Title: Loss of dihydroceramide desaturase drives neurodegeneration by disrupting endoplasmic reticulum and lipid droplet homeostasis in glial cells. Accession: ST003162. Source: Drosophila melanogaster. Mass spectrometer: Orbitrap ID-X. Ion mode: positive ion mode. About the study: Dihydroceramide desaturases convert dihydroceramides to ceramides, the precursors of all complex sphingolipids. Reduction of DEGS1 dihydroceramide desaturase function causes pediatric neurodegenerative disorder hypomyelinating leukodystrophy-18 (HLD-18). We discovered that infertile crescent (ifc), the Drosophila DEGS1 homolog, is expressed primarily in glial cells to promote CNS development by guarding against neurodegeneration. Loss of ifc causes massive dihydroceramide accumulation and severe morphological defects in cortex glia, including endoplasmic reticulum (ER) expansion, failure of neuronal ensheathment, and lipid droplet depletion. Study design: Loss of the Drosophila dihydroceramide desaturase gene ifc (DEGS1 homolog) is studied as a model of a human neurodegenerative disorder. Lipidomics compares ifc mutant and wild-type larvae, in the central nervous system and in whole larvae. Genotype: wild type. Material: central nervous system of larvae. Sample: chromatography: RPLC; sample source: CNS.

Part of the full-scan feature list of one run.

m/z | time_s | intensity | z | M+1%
878.531 | 997 | 4.8e4 | 2 | 99
698.509 | 997 | 4.7e4 | 1 | 56
765.635 | 998 | 3.9e5 | 1 | 54
783.068 | 998 | 2.9e5 | - | -
1002.494 | 998 | 1.3e5 | 1 | 45
912.524 | 998 | 1.1e5 | - | -
1162.355 | 998 | 8.9e4 | 2 | 95
806.629 | 998 | 8.6e4 | - | -
659.492 | 998 | 6.9e4 | 2 | 88
936.548 | 998 | 6.9e4 | 1 | 60
889.523 | 998 | 6.5e4 | 2 | 85
1234.830 | 998 | 5.4e4 | - | -
589.482 | 998 | 5.2e4 | - | -
882.542 | 998 | 5.1e4 | - | -
850.554 | 998 | 2.8e5 | 1 | 51
779.558 | 998 | 1.0e5 | 1 | 36
893.033 | 998 | 8.6e4 | - | -
883.518 | 998 | 6.9e4 | - | -
834.509 | 998 | 5.0e4 | - | -
580.541 | 999 | 5.5e4 | - | -
500.483 | 999 | 6.8e4 | 1 | 43
965.296 | 999 | 3.0e5 | 1 | 93
558.486 | 999 | 1.4e5 | - | -
623.608 | 1000 | 6.1e4 | - | -
738.615 | 1000 | 5.8e4 | - | -
925.503 | 1000 | 5.7e4 | - | -
952.280 | 1000 | 3.6e5 | 1 | 93
519.497 | 1000 | 2.6e5 | 1 | 18
778.655 | 1000 | 1.1e5 | - | -
713.533 | 1000 | 1.0e5 | 1 | 53
969.294 | 1000 | 6.9e4 | - | -
736.608 | 1001 | 4.1e5 | 1 | 47
779.658 | 1001 | 5.3e4 | 1 | 38
694.496 | 1004 | 1.1e5 | - | -
708.511 | 1004 | 1.1e5 | 1 | 48
548.467 | 1004 | 1.1e5 | - | -
652.449 | 1004 | 5.5e4 | 1 | 50
576.499 | 1005 | 1.6e5 | 1 | 41
790.613 | 1005 | 4.8e4 | - | -
877.664 | 1005 | 7.3e4 | - | -
966.522 | 1005 | 5.3e4 | 1 | 58
835.526 | 1006 | 1.2e5 | - | -
988.504 | 1006 | 7.7e4 | 1 | 47
1010.485 | 1006 | 5.5e4 | 1 | 59
795.574 | 1006 | 4.7e4 | 1 | 72
835.617 | 1006 | 3.0e5 | 1 | 40
830.638 | 1006 | 2.0e5 | 1 | 47
919.500 | 1006 | 5.8e4 | 1 | 42
809.084 | 1006 | 5.7e4 | - | -
844.653 | 1007 | 1.8e5 | 1 | 42
605.550 | 1007 | 1.1e5 | 1 | 50
1006.527 | 1007 | 1.1e5 | 1 | 48
842.671 | 1007 | 8.9e4 | 1 | 48
824.556 | 1007 | 8.5e4 | 1 | 45
891.679 | 1007 | 6.9e4 | 1 | 58
834.523 | 1007 | 2.8e5 | - | -
876.570 | 1007 | 1.1e5 | 1 | 61
756.553 | 1007 | 7.0e4 | - | -
874.708 | 1007 | 5.9e4 | 1 | 36
893.560 | 1007 | 2.3e5 | 1 | 55
984.546 | 1007 | 1.5e5 | 1 | 56
887.721 | 1007 | 9.3e4 | 1 | 49
748.585 | 1007 | 8.9e4 | - | -
828.507 | 1007 | 8.7e4 | 1 | 45
870.552 | 1007 | 8.2e4 | 1 | 51
866.541 | 1007 | 5.6e4 | - | -
736.486 | 1007 | 5.3e4 | - | -
493.353 | 1007 | 5.0e4 | - | -
1028.510 | 1008 | 5.2e4 | 1 | 48
873.705 | 1008 | 1.1e5 | - | -
1200.775 | 1009 | 3.4e5 | 1 | 48
1278.910 | 1009 | 2.5e5 | 1 | 91
714.504 | 1009 | 1.3e5 | 1 | 50
1307.894 | 1009 | 6.4e4 | - | -
780.572 | 1009 | 4.9e4 | - | -
1250.878 | 1010 | 9.7e4 | 1 | 98
801.080 | 1010 | 6.4e4 | 1 | 58
816.574 | 1011 | 7.9e4 | 1 | 48
1306.891 | 1011 | 7.4e4 | - | -
1202.781 | 1011 | 5.3e4 | - | -
801.582 | 1011 | 5.2e4 | 2 | 72
766.553 | 1011 | 4.8e4 | - | -
729.266 | 1011 | 7.0e4 | - | -
1220.831 | 1011 | 5.3e4 | - | -
887.505 | 1011 | 1.4e5 | - | -
818.500 | 1011 | 1.4e5 | - | -
673.543 | 1012 | 3.6e5 | 1 | 44
687.559 | 1012 | 3.3e5 | 1 | 48
548.540 | 1012 | 2.7e5 | 1 | 39
631.496 | 1012 | 1.5e5 | 1 | 38
776.664 | 1012 | 1.3e5 | 1 | 52
931.468 | 1012 | 8.3e4 | - | -
727.515 | 1012 | 7.7e4 | 1 | 49
1378.109 | 1012 | 1.0e5 | 1 | 112
909.486 | 1012 | 9.6e4 | 1 | 56
865.524 | 1012 | 7.4e4 | - | -
671.548 | 1012 | 6.8e4 | 1 | 51
749.497 | 1012 | 5.2e4 | - | -
1400.091 | 1012 | 5.1e4 | 1 | 121
632.525 | 1013 | 3.4e5 | - | -
586.438 | 1013 | 1.6e5 | 1 | 45
790.679 | 1013 | 1.2e5 | 1 | 46
728.265 | 1013 | 1.1e5 | - | -
795.493 | 1013 | 7.7e4 | - | -
888.508 | 1013 | 6.6e4 | 1 | 38
801.510 | 1013 | 5.5e4 | - | -
819.504 | 1013 | 5.3e4 | - | -
790.501 | 1013 | 5.2e4 | 1 | 40
709.617 | 1013 | 2.1e5 | 1 | 27
724.525 | 1013 | 7.4e4 | 1 | 36
812.483 | 1013 | 5.3e4 | 1 | 45
773.511 | 1013 | 1.0e5 | - | -
722.629 | 1014 | 1.6e5 | 1 | 65
694.598 | 1014 | 9.1e4 | - | -
643.491 | 1014 | 2.6e5 | 1 | 55
633.528 | 1014 | 1.7e5 | 1 | 23
637.480 | 1014 | 1.3e5 | 1 | 41
660.556 | 1014 | 1.1e5 | - | -
653.454 | 1014 | 6.9e4 | 1 | 51
704.549 | 1014 | 5.5e4 | - | -
1451.052 | 1014 | 4.9e4 | 1 | 92
1407.088 | 1015 | 2.5e5 | 1 | 86
1429.070 | 1015 | 1.1e5 | 1 | 88
656.582 | 1015 | 1.1e5 | 1 | 35
665.546 | 1015 | 7.6e4 | - | -
873.704 | 1015 | 6.7e4 | - | -
659.535 | 1015 | 5.7e4 | - | -
960.447 | 1015 | 7.9e4 | 1 | 34
1409.095 | 1016 | 1.2e5 | - | -
652.484 | 1016 | 1.2e5 | 2 | 100
1433.070 | 1016 | 5.2e4 | - | -
939.468 | 1016 | 4.8e4 | - | -
770.605 | 1017 | 2.2e5 | 1 | 58
1304.962 | 1017 | 5.6e4 | - | -
786.513 | 1017 | 5.1e4 | - | -
757.557 | 1017 | 4.9e4 | - | -
844.653 | 1017 | 3.0e5 | 1 | 63
719.571 | 1017 | 2.4e5 | - | -
1481.033 | 1017 | 2.1e5 | 1 | 50
803.494 | 1017 | 1.9e5 | - | -
1448.060 | 1017 | 1.6e5 | - | -
804.622 | 1017 | 1.2e5 | - | -
1477.523 | 1017 | 7.6e4 | 2 | 106
1110.274 | 1017 | 6.2e4 | 2 | 89
792.461 | 1017 | 6.2e4 | - | -
1118.758 | 1017 | 5.5e4 | - | -
779.480 | 1017 | 5.1e4 | - | -
954.430 | 1017 | 4.9e4 | - | -
756.493 | 1018 | 3.6e5 | 1 | 46
758.569 | 1018 | 2.5e5 | - | -
1458.549 | 1018 | 2.3e5 | - | -
732.553 | 1018 | 1.7e5 | - | -
812.615 | 1018 | 1.5e5 | - | -
865.650 | 1018 | 1.3e5 | 1 | 52
764.508 | 1018 | 1.0e5 | - | -
1478.113 | 1018 | 8.0e4 | 1 | 93
833.673 | 1018 | 7.7e4 | 1 | 78
1107.267 | 1018 | 7.6e4 | 2 | 147
1456.044 | 1018 | 7.6e4 | 1 | 39
1456.543 | 1018 | 5.8e4 | - | -
772.586 | 1018 | 5.1e4 | - | -
774.600 | 1018 | 3.9e5 | - | -
894.501 | 1018 | 2.6e5 | 1 | 49
791.627 | 1018 | 2.4e5 | 1 | 41
1469.540 | 1018 | 1.5e5 | - | -
1474.017 | 1018 | 1.0e5 | 1 | 98
1477.024 | 1018 | 9.5e4 | - | -
520.436 | 1018 | 6.4e4 | - | -
777.593 | 1018 | 6.1e4 | - | -
1437.571 | 1018 | 5.9e4 | - | -
874.709 | 1018 | 5.9e4 | - | -
802.490 | 1018 | 3.6e5 | - | -
784.585 | 1018 | 1.8e5 | 1 | 71
824.472 | 1018 | 1.7e5 | 1 | 47
1096.777 | 1018 | 1.5e5 | 2 | 91
1466.533 | 1018 | 1.2e5 | 2 | 105
1455.044 | 1018 | 6.8e4 | 2 | 148
762.575 | 1019 | 2.4e5 | 1 | 50
210.134 | 1019 | 1.4e5 | - | -
1459.552 | 1019 | 1.2e5 | 1 | 26
1448.561 | 1019 | 1.0e5 | - | -
813.619 | 1019 | 8.4e4 | - | -
758.498 | 1019 | 5.7e4 | - | -
1480.030 | 1019 | 2.3e5 | - | -
807.649 | 1019 | 2.0e5 | - | -
776.591 | 1019 | 1.3e5 | - | -
737.511 | 1019 | 1.1e5 | 2 | 125
1469.039 | 1019 | 1.0e5 | 1 | 127
722.550 | 1019 | 2.0e5 | - | -
775.603 | 1019 | 1.9e5 | - | -
1096.276 | 1019 | 1.2e5 | - | -
759.572 | 1019 | 1.1e5 | - | -
1447.059 | 1019 | 8.5e4 | 2 | 217
1436.569 | 1019 | 7.8e4 | - | -
1466.031 | 1019 | 7.6e4 | - | -
1449.064 | 1019 | 7.3e4 | - | -
818.638 | 1019 | 6.9e4 | - | -
777.612 | 1019 | 5.4e4 | - | -
733.557 | 1020 | 7.9e4 | - | -
1470.543 | 1020 | 7.6e4 | 2 | 90
1188.268 | 1020 | 5.1e4 | - | -
778.476 | 1021 | 9.1e4 | - | -
1198.759 | 1021 | 6.2e4 | - | -
763.505 | 1021 | 3.6e5 | - | -
830.489 | 1021 | 1.1e5 | 1 | 50
916.483 | 1022 | 2.0e5 | 1 | 54
702.492 | 1022 | 7.0e4 | 2 | 98
892.459 | 1022 | 6.0e4 | 1 | 58
1403.974 | 1022 | 5.6e4 | - | -
574.483 | 1022 | 5.4e4 | - | -
932.451 | 1022 | 5.3e4 | - | -
549.471 | 1022 | 4.7e4 | - | -
841.463 | 1022 | 7.2e4 | - | -
847.479 | 1022 | 1.6e5 | 1 | 44
938.465 | 1022 | 9.8e4 | 1 | 58
602.514 | 1022 | 9.1e4 | 1 | 54
825.497 | 1023 | 1.1e5 | 1 | 49
548.467 | 1023 | 6.8e4 | - | -
670.510 | 1023 | 6.2e4 | - | -
798.645 | 1023 | 1.3e5 | 1 | 57
561.449 | 1023 | 5.8e4 | - | -
734.629 | 1023 | 3.2e5 | 1 | 51
748.645 | 1023 | 1.2e5 | 1 | 68
1484.064 | 1024 | 1.6e5 | - | -
1462.083 | 1024 | 3.5e5 | 1 | 102
816.574 | 1024 | 7.7e4 | 1 | 56
720.613 | 1024 | 5.9e4 | - | -
1099.805 | 1025 | 5.6e4 | 1 | 39
1485.068 | 1025 | 1.5e5 | 1 | 54
1464.090 | 1025 | 1.7e5 | 1 | 36
669.506 | 1025 | 1.2e5 | - | -
666.639 | 1026 | 2.7e5 | 1 | 53
1098.801 | 1026 | 1.1e5 | - | -
705.578 | 1026 | 5.9e4 | 1 | 49
537.166 | 1027 | 1.2e5 | - | -
817.642 | 1027 | 1.0e5 | - | -
769.585 | 1027 | 6.7e4 | 1 | 48
788.590 | 1027 | 1.3e5 | 1 | 41
845.496 | 1027 | 1.0e5 | - | -
802.607 | 1027 | 8.5e4 | 1 | 41
745.517 | 1027 | 8.0e4 | - | -
789.611 | 1028 | 3.1e5 | 1 | 46
726.543 | 1028 | 3.1e5 | 1 | 47
828.506 | 1028 | 2.6e5 | 1 | 51
920.517 | 1028 | 1.8e5 | - | -
850.488 | 1028 | 1.5e5 | - | -
538.163 | 1028 | 8.8e4 | 1 | 37
763.527 | 1028 | 5.7e4 | 2 | 115
773.661 | 1028 | 5.7e4 | 1 | 51
1070.770 | 1028 | 5.7e4 | - | -
496.421 | 1028 | 5.2e4 | - | -
686.629 | 1028 | 2.4e5 | 1 | 48
782.509 | 1028 | 2.2e5 | 1 | 43
745.588 | 1028 | 1.5e5 | - | -
943.502 | 1028 | 9.5e4 | - | -
805.494 | 1028 | 6.3e4 | - | -
1135.299 | 1028 | 5.4e4 | 2 | 106
536.165 | 1028 | 3.1e5 | - | -
728.603 | 1028 | 1.8e5 | 1 | 41
867.478 | 1028 | 8.1e4 | 1 | 45
918.475 | 1028 | 5.1e4 | - | -
1237.280 | 1028 | 4.8e4 | - | -
750.585 | 1029 | 1.0e5 | 1 | 48
663.553 | 1029 | 8.0e4 | - | -
851.491 | 1029 | 6.2e4 | - | -
921.520 | 1029 | 9.4e4 | - | -
685.609 | 1029 | 7.8e4 | - | -
699.624 | 1029 | 6.7e4 | 1 | 43
942.499 | 1030 | 2.1e5 | - | -
431.384 | 1030 | 1.3e5 | - | -
804.490 | 1030 | 1.2e5 | - | -
851.513 | 1030 | 1.2e5 | 1 | 45
856.505 | 1030 | 9.9e4 | - | -
790.524 | 1030 | 9.8e4 | - | -
874.498 | 1030 | 9.0e4 | - | -
846.475 | 1030 | 5.6e4 | - | -
964.481 | 1030 | 1.2e5 | 1 | 47
696.650 | 1030 | 7.5e4 | 1 | 53
980.447 | 1031 | 4.8e4 | 1 | 55
958.467 | 1031 | 6.6e4 | - | -
873.495 | 1032 | 1.8e5 | - | -
986.462 | 1032 | 9.5e4 | 1 | 52
587.464 | 1032 | 1.4e5 | - | -
582.509 | 1032 | 1.1e5 | - | -
242.917 | 1032 | 4.9e4 | - | -
1008.445 | 1032 | 4.9e4 | 1 | 43
588.468 | 1034 | 5.8e4 | - | -
639.640 | 1034 | 4.2e5 | 1 | 43
576.475 | 1034 | 1.3e5 | 1 | 40
1124.975 | 1034 | 1.1e5 | 1 | 76
583.513 | 1034 | 6.4e4 | - | -
610.540 | 1034 | 5.9e4 | - | -
1098.012 | 1034 | 1.7e5 | 1 | 74
611.608 | 1034 | 1.5e5 | 1 | 45
1076.030 | 1034 | 4.9e4 | 1 | 84
583.577 | 1035 | 3.1e5 | 1 | 38
502.498 | 1035 | 1.1e5 | 1 | 39
745.592 | 1035 | 5.5e4 | - | -
745.596 | 1036 | 5.6e4 | - | -
1494.084 | 1036 | 2.1e5 | 1 | 129
1494.583 | 1036 | 5.3e4 | 1 | 81
904.522 | 1036 | 8.9e4 | 1 | 58
692.578 | 1036 | 8.2e4 | - | -
773.599 | 1036 | 6.3e4 | - | -
788.590 | 1036 | 5.8e4 | 1 | 39
766.513 | 1037 | 1.4e5 | 1 | 44
656.582 | 1037 | 1.3e5 | - | -
572.394 | 1037 | 4.8e4 | - | -
691.575 | 1037 | 2.3e5 | - | -
812.511 | 1037 | 1.3e5 | 1 | 40
772.596 | 1037 | 1.3e5 | - | -
801.647 | 1037 | 8.3e4 | - | -
771.573 | 1037 | 4.8e4 | - | -
752.547 | 1038 | 2.7e5 | - | -
729.593 | 1038 | 6.5e4 | - | -
1478.090 | 1038 | 1.7e5 | 1 | 81
788.497 | 1038 | 5.8e4 | 1 | 49
708.264 | 1039 | 5.6e4 | 1 | 40
684.613 | 1039 | 4.0e5 | 1 | 50
926.504 | 1039 | 1.5e5 | 1 | 45
766.513 | 1039 | 1.4e5 | 1 | 23
683.593 | 1039 | 1.3e5 | 1 | 50
697.609 | 1039 | 1.3e5 | 1 | 47
726.661 | 1039 | 1.1e5 | 1 | 43
770.569 | 1039 | 1.1e5 | - | -
834.492 | 1039 | 1.0e5 | 1 | 46
274.274 | 1039 | 9.6e4 | - | -
657.586 | 1039 | 6.3e4 | - | -
754.574 | 1039 | 5.2e4 | 1 | 69
753.550 | 1039 | 4.8e4 | - | -
661.538 | 1039 | 1.1e5 | 1 | 37
732.553 | 1041 | 2.2e5 | 1 | 48
678.603 | 1041 | 9.5e4 | 1 | 37
840.510 | 1041 | 8.1e4 | 1 | 46
857.500 | 1041 | 1.5e5 | 1 | 47
948.486 | 1041 | 9.1e4 | 1 | 48
636.539 | 1041 | 6.0e4 | - | -
971.471 | 1041 | 4.9e4 | - | -
664.587 | 1041 | 3.8e5 | 1 | 45
650.572 | 1041 | 7.8e4 | 1 | 45
635.536 | 1042 | 1.3e5 | - | -
970.468 | 1042 | 6.8e4 | - | -
599.465 | 1042 | 4.1e5 | 1 | 42
754.619 | 1042 | 2.2e5 | 1 | 53
621.520 | 1042 | 1.4e5 | - | -
715.575 | 1047 | 1.2e5 | 1 | 45
613.480 | 1048 | 2.4e5 | 1 | 51
636.556 | 1048 | 8.1e4 | 1 | 43
629.454 | 1048 | 6.0e4 | 1 | 46
698.458 | 1048 | 5.2e4 | 1 | 51
563.467 | 1048 | 5.1e4 | 1 | 33
746.606 | 1049 | 1.2e5 | 1 | 50
573.488 | 1049 | 6.9e4 | 1 | 51
690.603 | 1050 | 2.5e5 | 1 | 46
661.551 | 1050 | 1.1e5 | 1 | 38
704.619 | 1050 | 6.4e4 | 1 | 46
676.587 | 1050 | 6.0e4 | - | -
691.487 | 1051 | 1.4e5 | 1 | 49
647.536 | 1051 | 1.2e5 | 1 | 37
844.081 | 1051 | 5.9e4 | 2 | 102
242.917 | 1051 | 1.2e5 | - | -
1070.641 | 1051 | 8.9e4 | - | -
1084.656 | 1051 | 4.8e4 | 1 | 64
734.560 | 1052 | 5.6e4 | - | -
327.895 | 1052 | 5.8e4 | - | -
980.593 | 1052 | 5.3e4 | - | -
1071.643 | 1053 | 6.5e4 | 1 | 63
754.536 | 1053 | 9.0e4 | 1 | 45
733.557 | 1054 | 2.1e5 | - | -
1039.314 | 1055 | 3.1e5 | 1 | 99
1028.321 | 1055 | 1.6e5 | 1 | 64
1026.323 | 1055 | 1.2e5 | - | -
1048.813 | 1055 | 1.0e5 | 1 | 74
524.910 | 1055 | 1.0e5 | 2 | 73
905.293 | 1055 | 7.2e4 | 1 | 86
1003.243 | 1055 | 6.0e4 | 1 | 85
892.298 | 1055 | 5.2e4 | 1 | 86
794.073 | 1055 | 5.0e4 | 2 | 108
864.266 | 1055 | 4.0e5 | 1 | 81
891.277 | 1055 | 2.8e5 | 1 | 69
715.575 | 1057 | 7.4e4 | 1 | 45
450.431 | 1057 | 1.7e5 | 1 | 32
684.614 | 1058 | 1.2e5 | 1 | 45
678.543 | 1058 | 7.6e4 | - | -
540.535 | 1058 | 7.1e4 | 1 | 45
762.600 | 1059 | 2.8e5 | 1 | 51
770.569 | 1059 | 2.6e5 | 1 | 47
610.624 | 1059 | 1.2e5 | - | -
560.521 | 1059 | 6.9e4 | 1 | 27
656.582 | 1059 | 7.9e4 | 1 | 48
581.573 | 1059 | 6.9e4 | 1 | 37
613.480 | 1060 | 1.9e5 | - | -
636.556 | 1060 | 5.3e4 | 1 | 51
591.498 | 1060 | 5.0e4 | 1 | 37
608.525 | 1060 | 4.1e5 | 1 | 39
559.517 | 1060 | 1.7e5 | - | -
595.588 | 1060 | 1.1e5 | 1 | 42
539.542 | 1060 | 9.5e4 | - | -
702.543 | 1060 | 8.5e4 | 1 | 45
611.628 | 1061 | 4.8e4 | 1 | 30
